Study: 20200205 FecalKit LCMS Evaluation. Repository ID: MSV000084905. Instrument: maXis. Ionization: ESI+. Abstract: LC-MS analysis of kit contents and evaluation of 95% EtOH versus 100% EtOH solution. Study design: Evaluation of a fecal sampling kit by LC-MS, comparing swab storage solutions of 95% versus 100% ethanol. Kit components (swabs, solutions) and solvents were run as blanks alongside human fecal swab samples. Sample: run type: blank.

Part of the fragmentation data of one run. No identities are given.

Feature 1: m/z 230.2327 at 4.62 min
84.9295|0.12 115.9265|0.08 121.8721|0.11 130.9757|0.09 137.0393|0.06
145.9083|0.11 148.9861|0.10 156.8703|0.08 158.9399|0.05 174.8784|0.10
179.0596|0.12 184.0959|0.10 191.0619|0.10 199.0281|0.06 219.9932|0.09
230.2346|1.00

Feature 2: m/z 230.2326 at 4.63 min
84.9274|0.15 105.9128|0.09 114.9314|0.11 128.9269|0.10 129.9710|0.08
144.0567|0.13 148.9823|0.13 153.0301|0.10 155.0903|0.17 185.0403|0.18
188.8892|0.11 188.9067|0.14 190.8328|0.06 198.9557|0.12 204.9498|0.09
208.9545|0.09 212.2136|0.12 223.1201|0.13 227.0474|0.13 230.2340|1.00

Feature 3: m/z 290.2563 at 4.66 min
84.9302|0.09 90.9464|0.07 136.0637|0.08 151.0174|0.07 179.1188|0.07
186.9684|0.06 188.8981|0.06 188.9312|0.09 189.0284|0.06 190.8874|0.07
206.9787|0.06 212.0642|0.07 212.2198|0.06 212.8742|0.11 220.8855|0.05
220.9272|0.15 224.8972|0.06 242.2292|0.27 243.0795|0.07 243.2318|0.12
253.1228|0.08 269.0429|0.06 272.2226|0.06 281.0839|0.07 284.1747|0.06
286.0926|0.08 288.2758|0.06 290.2562|1.00

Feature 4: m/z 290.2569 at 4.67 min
81.0397|0.07 84.9261|0.13 90.9502|0.12 97.0721|0.09 107.0411|0.10
122.0532|0.09 127.0504|0.08 148.9881|0.08 150.9669|0.09 160.9725|0.12
162.8560|0.07 194.8848|0.08 200.0471|0.12 204.8000|0.09 226.0333|0.08
227.9460|0.08 233.1016|0.08 237.8898|0.08 237.9065|0.11 241.0133|0.08
242.2343|0.12 243.2314|0.09 247.1033|0.11 249.0824|0.13 264.9102|0.11
267.1020|0.08 270.2663|0.09 290.2590|1.00

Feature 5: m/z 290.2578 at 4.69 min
88.0390|0.05 122.0529|0.06 148.0527|0.05 158.9801|0.06 165.0515|0.05
181.0115|0.05 183.9150|0.06 188.9225|0.07 199.0300|0.05 199.0789|0.08
203.0970|0.07 204.9106|0.06 207.0851|0.05 207.9743|0.06 208.9498|0.05
220.9234|0.09 231.0412|0.07 237.0064|0.05 237.9460|0.06 241.9162|0.05
242.2343|0.11 245.0324|0.07 247.9058|0.05 249.1349|0.07 252.8902|0.05
258.8702|0.06 264.8062|0.05 290.2557|1.00

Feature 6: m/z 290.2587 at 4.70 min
84.9293|0.14 86.0268|0.05 111.0925|0.05 115.0085|0.06 118.0592|0.11
122.0560|0.07 158.0563|0.10 161.0050|0.07 162.8753|0.06 168.9544|0.06
172.9562|0.05 194.8814|0.06 202.8801|0.07 203.9154|0.07 220.9139|0.09
224.8791|0.05 231.9183|0.11 242.2329|0.32 247.1076|0.06 250.9239|0.07
252.9251|0.07 255.1646|0.06 263.8775|0.06 269.0492|0.05 285.9125|0.09
286.9308|0.05 287.1050|0.05 290.2553|1.00

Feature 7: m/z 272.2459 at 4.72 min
109.0753|0.17 114.8931|0.17 156.9301|0.19 159.0972|0.24 176.9866|0.11
196.9674|0.14 206.9138|0.20 208.0987|0.19 212.2199|0.11 229.0673|0.33
229.8127|0.23 235.2035|0.32 237.0819|0.21 242.8998|0.22 247.8243|0.17
247.9438|0.22 253.0857|0.28 254.1310|0.22 254.2377|1.00 255.1105|0.18

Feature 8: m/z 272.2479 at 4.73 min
84.0507|0.56 99.0499|0.49 100.0464|0.48 118.9642|0.45 130.9777|0.52
133.0763|0.28 139.0892|0.35 162.8951|0.32 169.1397|0.44 181.1001|0.27
188.9025|0.54 210.9250|0.52 212.0817|0.82 214.8957|0.46 219.0805|0.52
221.9733|0.48 225.1255|0.61 229.8393|0.46 231.9342|0.51 236.8450|0.48
237.9711|0.54 239.0888|0.82 254.2355|1.00 255.2394|0.34 256.2493|0.42
261.1306|0.46

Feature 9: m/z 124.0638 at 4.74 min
82.9500|0.05 84.9294|0.06 87.9184|0.03 97.0207|0.05 100.9803|0.03
108.9355|0.06 109.9168|0.03 114.9210|0.04 124.0609|1.00

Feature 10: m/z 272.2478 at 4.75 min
75.0684|0.18 131.9063|0.10 135.0538|0.17 137.0777|0.21 144.9072|0.10
148.0690|0.16 157.0309|0.19 159.0367|0.13 167.8921|0.29 181.8985|0.09
195.0032|0.12 196.9278|0.15 198.8727|0.15 199.0430|0.12 206.9069|0.13
209.9655|0.23 213.0883|0.09 214.9049|0.13 228.9734|0.14 231.9598|0.13
239.0931|0.22 239.9596|0.17 254.2307|1.00 255.2329|0.25 256.2449|0.09

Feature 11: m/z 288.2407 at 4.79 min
88.0325|0.05 88.0476|0.39 89.0507|0.05 90.9458|0.08 97.9085|0.05
106.0582|0.09 124.9644|0.05 131.9788|0.06 160.8868|0.06 171.0784|0.05
175.0042|0.06 177.0009|0.07 188.8999|0.05 202.0896|0.06 209.8524|0.05
214.9146|0.06 220.9227|0.10 223.1756|0.05 225.0188|0.06 227.1834|0.17
228.9275|0.06 229.1909|0.06 232.9386|0.05 240.9990|0.05 242.2374|0.05
247.0620|0.05 276.0129|0.06 288.2421|1.00

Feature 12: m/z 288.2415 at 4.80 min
88.0455|0.46 89.0494|0.02 90.9461|0.02 106.0592|0.06 142.8926|0.03
164.9625|0.02 166.9613|0.02 170.8792|0.02 203.1226|0.03 204.8703|0.02
210.2053|0.03 213.9379|0.03 224.8852|0.02 226.9740|0.02 227.1865|0.19
228.1951|0.05 230.9378|0.02 235.9112|0.02 240.8684|0.02 242.8910|0.02
253.1310|0.03 258.9544|0.02 260.9423|0.02 263.9998|0.02 281.9246|0.02
284.8792|0.03 288.2422|1.00

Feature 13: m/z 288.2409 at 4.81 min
81.0383|0.04 88.0472|0.49 90.9464|0.03 106.0581|0.15 107.0630|0.02
116.0441|0.02 123.0928|0.04 125.0728|0.02 150.9865|0.02 160.9043|0.04
169.0649|0.02 176.8773|0.02 183.1617|0.02 185.9601|0.03 199.9306|0.02
204.8727|0.04 227.1842|0.38 238.9163|0.03 240.8931|0.05 243.0538|0.02
247.9121|0.02 248.0590|0.02 257.9499|0.03 263.9261|0.02 269.1583|0.02
271.2271|0.02 272.9577|0.02 288.2419|1.00

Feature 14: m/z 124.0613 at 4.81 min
80.9187|0.03 83.0309|0.04 84.9276|0.05 100.9128|0.04 113.9409|0.11
124.0615|1.00

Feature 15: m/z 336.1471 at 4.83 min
79.0238|0.06 81.9918|0.06 99.0764|0.09 100.9197|0.06 113.9585|0.07
123.0920|0.30 124.0856|0.12 130.9778|0.06 136.0293|1.00 138.0264|0.11
138.1006|0.08 153.0347|0.06 200.8716|0.07 205.0624|0.06 208.9927|0.06
214.9055|0.06 218.1105|0.10 219.1161|0.06 223.0810|0.07 233.9485|0.07
242.1245|0.11 247.1874|0.07 258.8629|0.06 294.8902|0.06 305.1011|0.07
308.7801|0.07 320.3749|0.08 336.1495|0.81

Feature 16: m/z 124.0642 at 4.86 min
84.9268|0.04 109.9175|0.04 124.0618|1.00

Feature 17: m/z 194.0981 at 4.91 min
90.8766|0.10 94.0008|0.09 109.0254|0.07 109.0733|0.10 111.0907|0.08
131.9111|0.13 134.8573|0.08 134.9388|0.09 135.0208|0.35 135.9418|0.12
143.9227|0.15 154.9436|0.10 161.9117|0.12 175.1316|0.10 179.0175|0.08
194.0984|1.00

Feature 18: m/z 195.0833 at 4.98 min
84.9290|0.44 95.0208|0.70 99.9608|0.25 102.9205|0.26 113.9373|0.26
115.9320|0.27 121.0048|0.34 121.0441|0.26 124.0579|0.30 130.9760|0.26
131.9266|0.22 134.9177|0.26 135.0197|0.21 135.9451|0.24 136.9019|0.25
143.9504|0.28 149.0351|0.35 153.0041|0.32 153.1066|0.26 153.9328|0.38
155.1226|0.34 156.9507|0.23 160.0524|0.20 163.0491|0.38 167.0127|0.23
167.0494|1.00 173.0633|0.36 195.0834|0.86

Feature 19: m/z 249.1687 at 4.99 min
80.9191|0.07 82.9494|0.05 90.9470|0.04 95.0555|0.05 111.9729|0.05
125.0657|0.12 128.9625|0.06 132.9604|0.04 140.9993|0.03 143.0284|0.03
149.0643|0.04 161.0693|0.05 164.8507|0.03 166.8481|0.04 171.0206|0.05
186.9663|0.04 194.0202|0.05 202.9450|0.04 203.9178|0.03 206.9572|0.04
212.9135|0.08 214.9647|0.06 221.9035|0.04 224.0534|0.04 225.9427|0.04
244.9195|0.07 249.1715|1.00

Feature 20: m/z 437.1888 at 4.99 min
123.0500|0.09 162.8958|0.06 165.9812|0.10 170.0890|0.07 183.9820|0.07
200.8650|0.10 204.8684|0.07 206.9193|0.07 235.0455|0.08 247.0901|0.09
249.0949|0.10 262.8004|0.06 288.9117|0.07 316.9332|0.08 317.9557|0.10
345.1906|0.07 353.8093|0.07 362.7968|0.07 374.9116|0.08 391.1425|0.07
392.9570|0.12 394.1856|0.07 397.1653|0.07 401.0295|0.07 413.0172|0.12
418.8363|0.07 422.9905|0.07 437.1896|1.00

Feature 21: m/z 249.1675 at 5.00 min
98.9470|0.45 107.0585|0.57 125.0686|0.78 130.9851|0.52 133.9775|0.69
135.0551|1.00 140.9657|0.34 147.0561|0.45 148.0655|0.42 152.8735|0.39
153.9930|0.29 166.9564|0.30 169.0328|0.42 176.8722|0.40 176.9887|0.39
206.9700|0.30 208.0628|0.40 209.0650|0.36 213.9176|0.43 213.9646|0.42
218.9951|0.45 224.8777|0.39

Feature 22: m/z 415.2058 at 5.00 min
107.0583|0.10 119.0604|1.00 120.0629|0.15 126.0079|0.04 129.0351|0.05
130.9749|0.05 135.0599|0.09 140.9675|0.04 281.1272|0.04 314.9121|0.04
322.8759|0.04 323.2017|0.05 326.0269|0.04 354.2394|0.05 368.8708|0.05
390.1491|0.04 413.2803|0.05 415.2073|0.15

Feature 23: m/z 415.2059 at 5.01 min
119.0598|1.00 120.0621|0.11 135.0587|0.13 136.0586|0.04 147.0433|0.06
415.2007|0.07

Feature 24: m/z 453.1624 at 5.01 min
156.9910|0.06 171.0470|0.08 172.0404|0.06 226.9690|0.04 227.0762|0.04
236.0718|0.07 267.9274|0.06 279.1742|0.04 302.9886|0.05 315.8715|0.05
320.1046|0.05 321.1088|0.05 336.8391|0.04 344.9048|0.07 345.2307|0.05
356.8665|0.05 358.6913|0.07 385.0425|0.05 386.9827|0.04 390.3588|0.07
391.0896|0.07 406.3896|0.06 406.9973|0.08 413.0878|0.05 434.4420|0.07
442.0205|0.05 451.0591|0.05 453.1607|1.00

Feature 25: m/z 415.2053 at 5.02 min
107.0593|0.08 119.0599|1.00 120.0620|0.10 135.0569|0.19 415.2032|0.09

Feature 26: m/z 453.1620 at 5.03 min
80.9212|0.08 100.9895|0.09 137.0338|0.07 138.9852|0.10 179.0802|0.09
190.9003|0.10 200.9914|0.09 210.9214|0.09 241.9516|0.07 264.9485|0.09
288.9147|0.08 325.8019|0.10 328.0493|0.10 339.1844|0.09 349.1090|0.09
350.8706|0.07 355.0505|0.08 361.1015|0.11 368.2700|0.07 378.1169|0.08
378.3795|0.09 391.9037|0.11 408.8597|0.08 415.4973|0.11 444.3259|0.09
450.2864|0.08 451.2821|0.11 453.1628|1.00

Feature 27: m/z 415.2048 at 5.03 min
117.0436|0.11 119.0592|1.00 125.0723|0.05 135.0577|0.13 145.0782|0.04
157.0023|0.05 161.1158|0.05 304.9434|0.04 335.4022|0.06 363.2860|0.05
372.8813|0.05 396.0121|0.05 415.1991|0.04

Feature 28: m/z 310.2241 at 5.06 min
82.9145|0.03 93.0404|0.03 99.9591|0.03 111.0870|0.03 115.0121|0.03
123.0201|0.05 123.0537|0.03 142.9136|0.09 156.9947|0.03 189.0258|0.03
192.0447|0.03 200.9739|0.03 207.8554|0.03 215.0133|0.02 224.9326|0.04
246.8746|0.04 252.8928|0.03 255.0728|0.02 258.1164|0.03 258.8466|0.03
263.9041|0.03 268.9273|0.03 270.9002|0.02 288.9719|0.03 291.1313|0.03
293.1935|0.03 304.0356|0.03 310.2243|1.00

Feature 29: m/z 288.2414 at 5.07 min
88.0456|0.36 106.0586|1.00 227.1852|0.17 228.1884|0.05 288.2422|0.73

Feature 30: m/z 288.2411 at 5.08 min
88.0452|0.33 106.0588|1.00 107.0620|0.06 227.1849|0.29 270.2278|0.07
288.2405|0.83

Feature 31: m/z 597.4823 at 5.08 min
138.0400|0.05 138.9816|0.06 174.9233|0.07 263.8583|0.06 270.9045|0.05
279.9496|0.06 307.1411|0.08 310.2249|1.00 311.2241|0.14 312.1425|0.05
322.9756|0.06 349.9833|0.06 355.2889|0.05 367.1675|0.05 369.6723|0.06
372.7771|0.12 375.0562|0.05 385.0026|0.06 435.7247|0.05 444.0421|0.07
467.0098|0.06 483.4993|0.06 519.6042|0.06 525.9375|0.06 533.4460|0.05
547.8208|0.05 574.1772|0.05 577.1133|0.05

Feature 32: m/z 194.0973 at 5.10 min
109.0020|0.08 113.9148|0.16 135.0212|0.45 147.0578|0.08 148.9284|0.09
149.1088|0.11 151.9266|0.11 152.9228|0.10 152.9555|0.10 160.9074|0.07
162.9451|0.08 186.9827|0.05 188.9489|0.09 194.0985|1.00

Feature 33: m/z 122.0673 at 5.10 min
79.0236|0.16 90.9182|0.26 96.9678|0.22 99.9190|0.34 100.9173|0.24
113.9364|1.00 116.9374|0.16

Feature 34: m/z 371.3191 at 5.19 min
82.9171|0.15 149.0429|0.16 157.9960|0.13 197.9641|0.20 241.9299|0.16
243.8729|0.17 263.9362|0.14 268.2505|1.00 269.2538|0.32 271.9526|0.14
279.9109|0.14 285.9317|0.24 289.9897|0.14 292.1165|0.16 312.9077|0.25
321.9204|0.17 326.8689|0.16 338.0005|0.19 338.9851|0.29 340.9877|0.16
343.1079|0.14 348.7146|0.16 348.9951|0.37 351.2710|0.14 353.2660|0.22
357.1281|0.14 368.9285|0.13 371.3162|0.42

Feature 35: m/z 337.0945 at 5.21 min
112.0484|0.04 115.0284|0.04 156.9740|0.05 173.0775|0.04 184.9858|0.04
191.9801|0.04 198.1636|0.04 202.0914|0.04 208.1576|0.03 211.9773|0.04
221.0987|0.03 232.9986|0.04 236.9547|0.03 237.9138|0.04 244.9053|0.04
244.9844|0.05 254.9286|0.03 263.1479|0.04 276.8707|0.07 278.8048|0.05
286.9380|0.04 287.0085|0.05 303.0895|0.04 311.7706|0.04 313.9556|0.05
317.9289|0.05 335.2062|0.06 337.0939|1.00

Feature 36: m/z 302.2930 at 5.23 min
88.0431|0.05 123.0620|0.09 133.0808|0.09 143.1008|0.07 148.9604|0.07
157.9596|0.06 161.0755|0.08 176.9343|0.05 186.9728|0.07 201.1103|0.06
204.9148|0.05 211.8727|0.06 221.0962|0.09 256.0539|0.08 258.2696|0.05
259.1680|0.07 260.0374|0.04 265.2543|0.05 282.9223|0.09 284.2832|0.11
288.9087|0.06 292.9437|0.11 297.0545|0.07 299.8690|0.07 300.2870|0.07
302.2914|1.00

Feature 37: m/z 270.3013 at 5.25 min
81.0192|0.06 82.9139|0.06 85.0391|0.06 111.0462|0.08 129.0448|0.06
130.9733|0.05 133.0776|0.05 137.9385|0.08 148.0653|0.07 162.0482|0.04
169.8712|0.04 171.9938|0.11 176.9526|0.06 186.2001|0.13 186.8118|0.04
189.0931|0.05 222.9392|0.10 225.0895|0.07 234.0468|0.06 241.0755|0.06
241.1478|0.05 245.9564|0.07 248.0331|0.10 270.3027|1.00

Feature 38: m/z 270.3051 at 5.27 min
84.9318|0.10 86.0724|0.16 97.9647|0.06 102.9440|0.07 109.0740|0.08
113.0353|0.07 130.8633|0.07 135.0529|0.07 150.8723|0.06 159.0947|0.08
173.9309|0.05 181.8901|0.10 186.1960|0.06 186.2162|0.06 188.9032|0.10
194.8968|0.07 195.0053|0.06 197.0632|0.08 209.1344|0.07 211.0016|0.10
214.8897|0.10 229.0258|0.10 232.8365|0.06 233.0514|0.05 247.9522|0.13
253.2006|0.08 265.0644|0.07 270.3031|1.00

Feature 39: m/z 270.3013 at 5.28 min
83.0520|0.04 91.0272|0.10 96.8933|0.06 97.0376|0.06 108.0632|0.12
113.0303|0.07 122.9848|0.08 149.1088|0.07 154.8928|0.08 155.0175|0.12
163.8683|0.10 180.0544|0.09 181.1002|0.08 186.2001|0.26 193.1034|0.08
199.9635|0.08 201.9561|0.10 219.9410|0.11 225.0496|0.11 226.1328|0.09
228.0710|0.09 234.9182|0.07 251.1874|0.08 254.2336|0.18 270.3029|1.00

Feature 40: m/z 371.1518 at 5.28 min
98.9472|0.74 121.0761|0.71 124.9984|0.59 151.9192|0.44 158.0546|0.64
164.0549|0.50 176.9855|0.79 178.9062|0.47 186.9438|0.47 214.9082|0.44
228.8953|0.60 230.0296|0.44 230.0663|0.50 254.1279|0.56 260.9249|0.46
266.9309|0.49 268.2491|1.00 279.2108|0.50 279.9736|0.51 285.9417|0.46
288.6905|0.71 299.1309|0.47 308.9935|0.56 313.0880|0.46 326.1001|0.50
328.1818|0.53 330.1109|0.66 348.9982|0.56

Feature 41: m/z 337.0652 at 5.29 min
84.9275|0.05 109.0731|0.04 117.9722|0.05 130.9784|0.05 140.8772|0.06
161.0379|0.05 163.0115|0.05 183.0416|0.05 192.9631|0.05 225.0322|0.05
226.8921|0.05 233.0985|0.05 236.8414|0.05 242.9140|0.05 244.9485|0.05
271.0887|0.05 273.9270|0.06 276.8745|0.08 277.1627|0.09 284.8600|0.05
300.9627|0.05 306.8550|0.05 308.8842|0.05 312.9144|0.06 314.1243|0.08
324.8479|0.05 335.2119|0.12 337.0651|1.00

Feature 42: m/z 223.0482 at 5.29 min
103.0091|0.31 115.9791|0.21 142.9518|0.16 148.9947|0.27 161.9318|0.33
162.0126|0.20 163.0144|0.34 163.0678|0.45 164.9613|0.29 165.1138|0.30
171.9845|0.26 179.0673|0.32 180.8820|0.44 184.9281|0.16 187.0149|0.28
190.9809|0.32 192.9810|0.30 195.0145|0.41 199.9789|0.20 201.9738|0.29
207.0171|1.00 208.0109|0.41 214.8265|0.17

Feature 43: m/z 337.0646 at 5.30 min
84.9270|0.07 125.0124|0.06 147.0561|0.04 182.9153|0.04 188.9449|0.05
194.9239|0.07 195.0443|0.06 213.8672|0.06 226.0198|0.06 242.9245|0.04
246.9775|0.06 253.1579|0.05 256.8607|0.06 256.9615|0.05 268.8747|0.06
277.1313|0.05 279.8625|0.05 285.8926|0.06 292.9160|0.05 298.0352|0.05
308.9141|0.07 316.1087|0.04 317.1972|0.05 317.3668|0.04 320.2089|0.06
332.2042|0.05 335.2132|0.13 337.0656|1.00

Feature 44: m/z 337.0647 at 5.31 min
85.0756|0.13 105.0443|0.12 123.0501|0.12 136.9070|0.14 139.0471|0.11
139.9338|0.13 148.0625|0.10 154.9777|0.10 170.9855|0.11 180.8612|0.11
182.8931|0.12 185.0823|0.16 212.8653|0.10 234.0986|0.11 249.0996|0.11
249.1477|0.15 264.9713|0.13 275.1081|0.12 278.2292|0.12 280.8893|0.10
313.1541|0.10 321.1254|0.16 321.1558|0.13 324.0149|0.12 335.1790|0.13
335.2020|0.11 335.3202|0.11 337.0664|1.00

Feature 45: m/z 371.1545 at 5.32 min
117.9705|0.06 130.0367|0.08 154.9913|0.06 196.9056|0.07 212.8686|0.08
236.9864|0.06 240.0435|0.09 261.1190|0.06 263.9382|0.06 271.9144|0.06
274.9229|0.06 274.9989|0.09 277.9483|0.09 286.8217|0.06 299.1342|0.08
307.2548|0.06 311.6664|0.07 312.8998|0.08 315.0828|0.06 324.3163|0.05
338.8179|0.09 344.8882|0.05 345.8739|0.08 346.9898|0.08 348.0492|0.10
351.9546|0.07 369.2203|0.07 371.1566|1.00

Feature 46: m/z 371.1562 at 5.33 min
97.0373|0.07 130.9807|0.08 167.9202|0.07 168.9558|0.06 193.0352|0.06
201.0103|0.06 204.0168|0.07 206.8458|0.06 212.8990|0.06 223.0861|0.07
229.9073|0.13 255.1300|0.08 260.8047|0.09 268.2521|0.06 277.2715|0.06
285.0846|0.11 317.9865|0.08 328.1971|0.09 328.9827|0.07 331.6545|0.07
333.1125|0.06 346.9699|0.07 348.9911|0.16 350.0273|0.07 353.2769|0.08
353.9543|0.09 358.0435|0.06 371.1538|1.00

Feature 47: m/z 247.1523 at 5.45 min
124.0616|1.00 125.0336|0.05 130.9768|0.07 131.9803|0.11 148.0632|0.26
160.8909|0.06 161.0450|0.10 182.0023|0.05 188.8959|0.08 189.0858|0.08
206.1207|0.17 209.0717|0.08 244.8977|0.10 247.1552|0.30

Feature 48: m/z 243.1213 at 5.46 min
82.9912|0.07 115.0536|0.09 123.0167|0.08 131.9785|0.08 135.0824|0.10
143.9718|0.07 150.9067|0.09 156.9555|0.07 158.9064|0.08 159.9433|0.08
180.8892|0.07 180.9056|0.10 181.1411|0.08 183.9887|0.08 185.0684|0.07
188.8988|0.18 193.9619|0.08 199.9442|0.07 200.9886|0.08 202.0943|0.07
208.2121|0.13 209.9570|0.07 210.0806|0.07 210.9237|0.08 212.8533|0.10
218.9214|0.08 240.8968|0.09 243.1201|1.00

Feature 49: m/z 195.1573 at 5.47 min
81.9950|0.07 84.9274|0.15 113.9148|0.06 118.0013|0.10 133.0407|0.10
134.0656|0.08 134.8663|0.09 135.0172|0.11 136.9151|0.12 138.9823|0.10
139.0511|0.09 139.0907|0.32 152.9186|0.05 172.0716|0.09 195.1553|1.00

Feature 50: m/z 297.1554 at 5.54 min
97.0375|0.08 110.0699|0.05 115.9316|0.06 117.0099|0.09 123.0556|0.07
127.0896|0.08 176.9173|0.06 186.9220|0.04 189.9787|0.07 194.8391|0.08
196.8358|0.12 200.9811|0.07 227.8864|0.08 234.9172|0.07 238.0898|0.07
242.8951|0.09 251.0977|0.08 251.9043|0.07 255.9504|0.07 262.7648|0.08
264.1060|0.07 268.9201|0.05 277.8714|0.06 280.1808|0.07 282.2690|0.06
286.9160|0.08 295.1351|0.05 297.1591|1.00

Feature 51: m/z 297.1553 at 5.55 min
97.9612|0.09 121.0757|0.11 140.9741|0.09 145.0779|0.08 160.9007|0.07
167.1830|0.10 170.8867|0.07 179.0846|0.08 180.0520|0.09 181.0621|0.13
195.0839|0.08 201.0607|0.14 201.0981|0.12 210.9028|0.11 217.1809|0.07
218.9120|0.12 231.8205|0.07 233.1054|0.10 235.0952|0.09 237.0461|0.07
244.9842|0.11 249.8445|0.09 258.9051|0.07 267.8765|0.12 281.2252|0.07
282.9610|0.09 295.2024|0.15 297.1530|1.00
